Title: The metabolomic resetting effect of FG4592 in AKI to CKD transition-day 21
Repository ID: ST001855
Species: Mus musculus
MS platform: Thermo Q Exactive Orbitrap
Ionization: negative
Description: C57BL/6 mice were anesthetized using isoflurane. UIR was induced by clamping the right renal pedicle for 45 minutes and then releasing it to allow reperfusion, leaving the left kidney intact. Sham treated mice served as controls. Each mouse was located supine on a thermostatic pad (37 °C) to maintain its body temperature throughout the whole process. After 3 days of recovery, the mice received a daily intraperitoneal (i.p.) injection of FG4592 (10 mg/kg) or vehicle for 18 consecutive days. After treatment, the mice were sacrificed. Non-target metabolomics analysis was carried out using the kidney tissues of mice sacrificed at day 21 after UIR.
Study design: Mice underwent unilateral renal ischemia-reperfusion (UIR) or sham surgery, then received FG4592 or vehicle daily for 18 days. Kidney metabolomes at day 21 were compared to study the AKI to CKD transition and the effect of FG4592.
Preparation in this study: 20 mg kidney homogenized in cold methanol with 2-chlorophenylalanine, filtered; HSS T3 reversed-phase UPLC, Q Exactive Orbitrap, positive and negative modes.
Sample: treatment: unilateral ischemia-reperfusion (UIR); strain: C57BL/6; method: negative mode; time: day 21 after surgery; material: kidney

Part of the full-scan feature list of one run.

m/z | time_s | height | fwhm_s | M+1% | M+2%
278.140 | 674 | 1.0e5 | 4 | - | -
356.172 | 674 | 6.8e4 | 9 | - | -
125.899 | 674 | 5.6e4 | 8 | - | -
94.979 | 674 | 5.5e4 | 37 | - | -
430.977 | 674 | 4.9e4 | 10 | - | -
381.265 | 674 | 3.8e4 | 7 | - | -
145.049 | 675 | 1.8e5 | 199 | - | -
309.992 | 675 | 1.2e5 | 18 | - | -
236.105 | 675 | 8.5e4 | 9 | - | -
299.105 | 675 | 6.2e4 | 6 | - | -
393.102 | 675 | 3.9e4 | 9 | - | -
218.949 | 675 | 3.7e4 | 4 | - | -
255.086 | 675 | 3.7e4 | 8 | - | -
564.331 | 675 | 2.7e4 | 5 | - | -
220.146 | 675 | 2.7e4 | 5 | - | -
125.034 | 675 | 3.0e5 | 78 | - | -
346.170 | 675 | 7.3e4 | 3 | - | -
210.070 | 675 | 3.2e4 | 13 | - | -
324.021 | 675 | 3.0e4 | 6 | - | -
134.046 | 675 | 6.7e5 | 4 | - | -
308.993 | 675 | 5.5e5 | 29 | - | -
142.050 | 675 | 4.3e5 | 528 | - | -
162.055 | 675 | 3.0e5 | 4 | - | -
256.077 | 675 | 2.3e5 | 15 | - | -
142.923 | 675 | 1.8e5 | 5 | - | -
247.134 | 675 | 2.9e4 | 14 | - | -
309.207 | 675 | 2.6e4 | 8 | - | -
146.965 | 676 | 4.0e5 | 47 | - | -
257.077 | 676 | 1.1e5 | 21 | - | -
178.086 | 676 | 3.2e4 | 9 | - | -
160.975 | 676 | 2.6e4 | 11 | - | -
310.990 | 676 | 5.4e4 | 12 | - | -
229.181 | 676 | 3.2e4 | 25 | - | -
545.064 | 676 | 3.1e4 | 3 | - | -
308.079 | 676 | 3.0e4 | 3 | - | -
257.069 | 677 | 3.9e5 | 23 | 6 | -
237.061 | 677 | 4.8e4 | 34 | - | -
210.066 | 677 | 3.4e4 | 11 | - | -
185.117 | 677 | 3.0e4 | 8 | - | -
132.011 | 677 | 3.0e4 | 4 | - | -
118.014 | 677 | 2.8e4 | 15 | - | -
184.097 | 677 | 2.7e4 | 13 | - | -
87.007 | 677 | 3.7e5 | 5 | - | -
114.055 | 677 | 3.5e5 | 7 | - | -
132.899 | 677 | 2.6e5 | 63 | - | -
151.888 | 677 | 3.0e4 | 8 | - | -
132.055 | 677 | 2.6e4 | 29 | - | -
209.066 | 678 | 5.5e5 | 39 | - | -
256.072 | 678 | 4.0e5 | 13 | - | -
245.044 | 678 | 4.8e4 | 8 | - | -
368.093 | 678 | 2.7e4 | 11 | - | -
162.076 | 678 | 2.7e4 | 12 | - | -
311.223 | 678 | 2.6e4 | 21 | - | -
599.256 | 679 | 4.7e5 | 3 | 50 | -
256.192 | 679 | 6.7e4 | 3 | - | -
435.166 | 679 | 5.9e4 | 3 | - | -
306.998 | 679 | 3.5e4 | 13 | - | -
334.996 | 679 | 3.4e4 | 13 | - | -
146.081 | 679 | 2.6e4 | 20 | - | -
135.893 | 679 | 6.1e5 | 13 | - | -
322.179 | 679 | 1.2e5 | 3 | - | -
349.198 | 679 | 1.0e5 | 4 | 27 | -
332.208 | 679 | 9.3e4 | 3 | - | -
324.176 | 679 | 3.6e4 | 3 | - | -
181.050 | 680 | 1.7e5 | 11 | - | -
150.041 | 680 | 3.0e4 | 6 | - | -
329.161 | 680 | 2.7e4 | 6 | - | -
256.847 | 680 | 2.6e4 | 5 | - | -
124.039 | 681 | 3.6e5 | 25 | - | -
342.175 | 681 | 9.5e4 | 3 | - | -
125.899 | 681 | 5.9e4 | 8 | - | -
290.140 | 681 | 4.5e4 | 5 | - | -
274.047 | 681 | 3.3e4 | 5 | - | -
132.029 | 681 | 3.3e4 | 20 | - | -
152.045 | 681 | 3.2e4 | 30 | - | -
209.085 | 681 | 2.7e4 | 5 | - | -
87.007 | 682 | 3.9e5 | 10 | 3 | -
105.018 | 682 | 1.3e5 | 414 | - | -
196.061 | 682 | 2.9e4 | 20 | - | -
117.018 | 682 | 3.2e5 | 13 | - | -
116.034 | 682 | 2.8e5 | 19 | - | -
404.105 | 682 | 3.7e4 | 28 | - | -
185.092 | 682 | 3.4e4 | 44 | - | -
162.981 | 682 | 3.3e4 | 12 | - | -
166.017 | 682 | 3.0e4 | 7 | - | -
177.030 | 682 | 2.8e4 | 5 | - | -
168.029 | 682 | 2.7e4 | 15 | - | -
190.050 | 682 | 2.7e4 | 10 | - | -
114.055 | 683 | 3.6e5 | 4 | - | -
137.023 | 683 | 3.3e5 | 22 | - | -
333.023 | 683 | 1.1e5 | 5 | - | -
215.165 | 683 | 9.6e4 | 24 | - | -
308.079 | 683 | 6.9e4 | 4 | - | -
291.089 | 683 | 3.7e4 | 4 | - | -
270.208 | 683 | 3.5e4 | 8 | - | -
152.001 | 683 | 3.3e4 | 18 | - | -
379.235 | 683 | 2.8e4 | 12 | - | -
202.050 | 684 | 6.8e4 | 4 | - | -
552.368 | 684 | 3.2e4 | 6 | - | -
125.899 | 684 | 5.8e4 | 5 | - | -
